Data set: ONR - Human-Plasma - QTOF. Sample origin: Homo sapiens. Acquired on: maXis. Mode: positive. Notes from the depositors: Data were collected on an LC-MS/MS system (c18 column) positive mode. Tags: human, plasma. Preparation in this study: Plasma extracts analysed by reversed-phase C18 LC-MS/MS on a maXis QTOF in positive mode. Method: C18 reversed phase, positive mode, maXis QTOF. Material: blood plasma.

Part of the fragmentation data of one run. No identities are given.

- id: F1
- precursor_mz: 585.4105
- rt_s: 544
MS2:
m/z 123.040 intensité 0.06
m/z 184.885 intensité 0.05
m/z 269.140 intensité 0.05
m/z 283.266 intensité 0.05
m/z 327.228 intensité 0.05
m/z 361.233 intensité 1.00
m/z 362.234 intensité 0.20
m/z 582.364 intensité 0.08
m/z 583.405 intensité 0.04
m/z 585.409 intensité 0.17
$$$$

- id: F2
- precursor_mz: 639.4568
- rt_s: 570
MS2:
m/z 283.263 intensité 0.07
m/z 311.295 intensité 0.06
m/z 329.239 intensité 0.08
m/z 330.246 intensité 0.07
m/z 359.217 intensité 0.17
m/z 361.232 intensité 0.15
m/z 636.416 intensité 0.06
m/z 637.379 intensité 0.05
m/z 637.441 intensité 0.37
m/z 639.456 intensité 1.00
$$$$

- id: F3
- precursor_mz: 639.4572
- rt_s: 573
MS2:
m/z 123.040 intensité 0.10
m/z 184.889 intensité 0.09
m/z 283.264 intensité 0.27
m/z 311.294 intensité 0.37
m/z 361.234 intensité 0.33
m/z 636.145 intensité 0.63
m/z 636.423 intensité 0.08
m/z 637.141 intensité 0.46
m/z 637.411 intensité 0.11
m/z 639.460 intensité 1.00
$$$$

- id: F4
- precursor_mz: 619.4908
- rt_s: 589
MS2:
m/z 337.235 intensité 0.14
m/z 339.251 intensité 0.90
m/z 340.255 intensité 0.18
m/z 393.969 intensité 0.10
m/z 475.993 intensité 0.11
m/z 477.991 intensité 0.20
m/z 540.006 intensité 0.53
m/z 558.018 intensité 0.14
m/z 617.475 intensité 0.17
m/z 619.491 intensité 1.00
$$$$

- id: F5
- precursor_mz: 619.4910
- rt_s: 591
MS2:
m/z 339.251 intensité 0.67
m/z 340.254 intensité 0.11
m/z 393.970 intensité 0.18
m/z 455.989 intensité 0.16
m/z 475.994 intensité 0.17
m/z 477.989 intensité 0.26
m/z 540.007 intensité 0.60
m/z 558.016 intensité 0.27
m/z 617.476 intensité 0.24
m/z 619.491 intensité 1.00
$$$$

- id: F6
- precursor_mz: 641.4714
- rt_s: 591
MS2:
m/z 283.262 intensité 0.23
m/z 284.265 intensité 0.05
m/z 311.291 intensité 0.14
m/z 325.214 intensité 0.05
m/z 359.214 intensité 0.10
m/z 361.235 intensité 1.00
m/z 362.238 intensité 0.22
m/z 639.460 intensité 0.10
m/z 639.612 intensité 0.06
m/z 641.475 intensité 0.42
$$$$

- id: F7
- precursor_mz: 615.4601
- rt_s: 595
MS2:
m/z 317.205 intensité 0.02
m/z 319.222 intensité 0.04
m/z 337.235 intensité 0.21
m/z 338.237 intensité 0.05
m/z 339.251 intensité 1.00
m/z 340.254 intensité 0.12
m/z 612.431 intensité 0.07
m/z 613.457 intensité 0.03
m/z 615.461 intensité 0.17
$$$$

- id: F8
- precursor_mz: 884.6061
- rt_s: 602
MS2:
m/z 184.075 intensité 0.10
m/z 222.089 intensité 0.03
m/z 663.439 intensité 0.01
m/z 697.505 intensité 0.01
m/z 722.542 intensité 0.01
m/z 884.608 intensité 1.00
$$$$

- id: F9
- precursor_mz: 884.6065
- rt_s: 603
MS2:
m/z 125.001 intensité 0.02
m/z 184.074 intensité 0.17
m/z 222.089 intensité 0.02
m/z 699.182 intensité 0.01
m/z 884.607 intensité 1.00
$$$$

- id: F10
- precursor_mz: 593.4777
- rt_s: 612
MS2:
m/z 184.888 intensité 0.07
m/z 310.309 intensité 0.12
m/z 317.211 intensité 0.07
m/z 337.234 intensité 0.36
m/z 338.237 intensité 0.09
m/z 339.252 intensité 0.47
m/z 340.246 intensité 0.07
m/z 590.430 intensité 0.09
m/z 591.461 intensité 1.00
m/z 593.473 intensité 0.66
$$$$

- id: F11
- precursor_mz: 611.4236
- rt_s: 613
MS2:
m/z 197.076 intensité 0.05
m/z 283.258 intensité 0.06
m/z 284.815 intensité 0.04
m/z 317.209 intensité 0.08
m/z 355.067 intensité 0.06
m/z 609.384 intensité 0.05
m/z 611.424 intensité 1.00
$$$$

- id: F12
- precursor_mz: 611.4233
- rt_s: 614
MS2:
m/z 80.948 intensité 0.05
m/z 177.087 intensité 0.03
m/z 184.887 intensité 0.07
m/z 197.078 intensité 0.03
m/z 242.848 intensité 0.04
m/z 283.268 intensité 0.06
m/z 284.269 intensité 0.03
m/z 284.822 intensité 0.05
m/z 311.295 intensité 0.04
m/z 611.424 intensité 1.00
$$$$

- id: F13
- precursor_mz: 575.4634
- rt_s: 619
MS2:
m/z 80.948 intensité 0.13
m/z 109.105 intensité 0.06
m/z 179.068 intensité 0.07
m/z 184.885 intensité 0.06
m/z 193.084 intensité 0.07
m/z 209.081 intensité 0.06
m/z 221.111 intensité 0.06
m/z 262.253 intensité 0.08
m/z 573.489 intensité 0.40
m/z 575.462 intensité 1.00
$$$$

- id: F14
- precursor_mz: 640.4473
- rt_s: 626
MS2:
m/z 80.948 intensité 0.05
m/z 123.043 intensité 0.04
m/z 138.905 intensité 0.05
m/z 162.906 intensité 0.04
m/z 209.075 intensité 0.04
m/z 283.267 intensité 0.05
m/z 284.816 intensité 0.06
m/z 311.292 intensité 0.12
m/z 603.451 intensité 0.04
m/z 640.444 intensité 1.00
$$$$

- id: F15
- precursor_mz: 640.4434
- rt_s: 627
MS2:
m/z 80.948 intensité 0.07
m/z 137.057 intensité 0.05
m/z 184.887 intensité 0.05
m/z 283.263 intensité 0.12
m/z 284.815 intensité 0.05
m/z 311.293 intensité 0.08
m/z 638.610 intensité 0.06
m/z 640.445 intensité 1.00
$$$$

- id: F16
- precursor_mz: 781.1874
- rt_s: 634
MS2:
m/z 184.073 intensité 0.26
m/z 223.063 intensité 0.06
m/z 299.063 intensité 0.06
m/z 355.072 intensité 0.11
m/z 356.073 intensité 0.07
m/z 357.068 intensité 0.07
m/z 358.069 intensité 0.04
m/z 359.028 intensité 0.03
m/z 373.100 intensité 0.03
m/z 781.188 intensité 1.00
$$$$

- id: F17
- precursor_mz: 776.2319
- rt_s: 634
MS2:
m/z 184.074 intensité 0.53
m/z 223.062 intensité 0.22
m/z 281.051 intensité 0.19
m/z 285.012 intensité 0.24
m/z 299.061 intensité 0.36
m/z 355.070 intensité 1.00
m/z 356.070 intensité 0.31
m/z 357.066 intensité 0.20
m/z 359.030 intensité 0.37
m/z 371.101 intensité 0.31
$$$$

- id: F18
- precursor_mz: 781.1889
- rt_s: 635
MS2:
m/z 184.073 intensité 0.90
m/z 185.075 intensité 0.05
m/z 295.107 intensité 0.05
m/z 342.033 intensité 0.05
m/z 356.075 intensité 0.08
m/z 357.070 intensité 0.06
m/z 371.098 intensité 0.06
m/z 373.101 intensité 0.06
m/z 526.695 intensité 0.06
m/z 781.186 intensité 1.00
$$$$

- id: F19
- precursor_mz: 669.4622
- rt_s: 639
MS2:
m/z 195.099 intensité 0.04
m/z 284.814 intensité 0.07
m/z 285.809 intensité 0.05
m/z 311.298 intensité 0.11
m/z 666.643 intensité 0.04
m/z 667.412 intensité 0.09
m/z 669.463 intensité 1.00
$$$$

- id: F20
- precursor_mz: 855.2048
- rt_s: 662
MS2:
m/z 223.063 intensité 0.07
m/z 281.050 intensité 0.08
m/z 299.066 intensité 0.07
m/z 355.071 intensité 0.11
m/z 356.069 intensité 0.12
m/z 357.068 intensité 0.17
m/z 359.023 intensité 0.07
m/z 360.029 intensité 0.09
m/z 371.105 intensité 0.07
m/z 855.204 intensité 1.00
$$$$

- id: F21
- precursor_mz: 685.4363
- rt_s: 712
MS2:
m/z 209.079 intensité 0.01
m/z 685.437 intensité 1.00
$$$$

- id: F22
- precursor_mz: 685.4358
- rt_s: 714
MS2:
m/z 685.435 intensité 1.00
$$$$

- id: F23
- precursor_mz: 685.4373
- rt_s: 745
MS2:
m/z 123.043 intensité 0.05
m/z 158.966 intensité 0.16
m/z 197.079 intensité 0.05
m/z 209.081 intensité 0.05
m/z 216.920 intensité 0.05
m/z 221.087 intensité 0.05
m/z 226.954 intensité 0.08
m/z 351.139 intensité 0.05
m/z 683.432 intensité 0.10
m/z 685.438 intensité 1.00
$$$$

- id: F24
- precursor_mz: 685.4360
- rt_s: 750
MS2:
m/z 137.059 intensité 0.06
m/z 158.964 intensité 0.06
m/z 175.038 intensité 0.05
m/z 181.086 intensité 0.06
m/z 226.952 intensité 0.16
m/z 255.120 intensité 0.05
m/z 353.166 intensité 0.05
m/z 683.426 intensité 0.06
m/z 683.636 intensité 0.09
m/z 685.437 intensité 1.00
$$$$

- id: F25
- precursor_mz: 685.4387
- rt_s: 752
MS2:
m/z 123.044 intensité 0.06
m/z 158.965 intensité 0.07
m/z 226.954 intensité 0.10
m/z 237.109 intensité 0.07
m/z 239.083 intensité 0.05
m/z 309.130 intensité 0.05
m/z 329.156 intensité 0.05
m/z 683.418 intensité 0.08
m/z 683.629 intensité 0.06
m/z 685.436 intensité 1.00
$$$$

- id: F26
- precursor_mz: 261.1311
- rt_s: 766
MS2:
m/z 119.086 intensité 0.06
m/z 259.114 intensité 0.06
m/z 261.132 intensité 1.00
$$$$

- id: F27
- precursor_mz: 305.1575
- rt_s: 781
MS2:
m/z 80.948 intensité 0.05
m/z 167.994 intensité 0.05
m/z 303.141 intensité 0.25
m/z 305.156 intensité 1.00
$$$$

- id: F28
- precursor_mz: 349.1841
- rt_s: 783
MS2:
m/z 80.949 intensité 0.10
m/z 87.978 intensité 0.04
m/z 147.000 intensité 0.04
m/z 255.062 intensité 0.04
m/z 293.138 intensité 0.05
m/z 347.171 intensité 0.16
m/z 347.259 intensité 0.04
m/z 349.184 intensité 1.00
$$$$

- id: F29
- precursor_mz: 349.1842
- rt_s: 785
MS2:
m/z 80.948 intensité 0.05
m/z 211.058 intensité 0.04
m/z 291.157 intensité 0.05
m/z 347.115 intensité 0.05
m/z 347.168 intensité 0.21
m/z 349.184 intensité 1.00
$$$$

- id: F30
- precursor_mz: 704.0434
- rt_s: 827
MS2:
m/z 644.010 intensité 1.00
m/z 645.013 intensité 0.20
m/z 646.012 intensité 0.05
$$$$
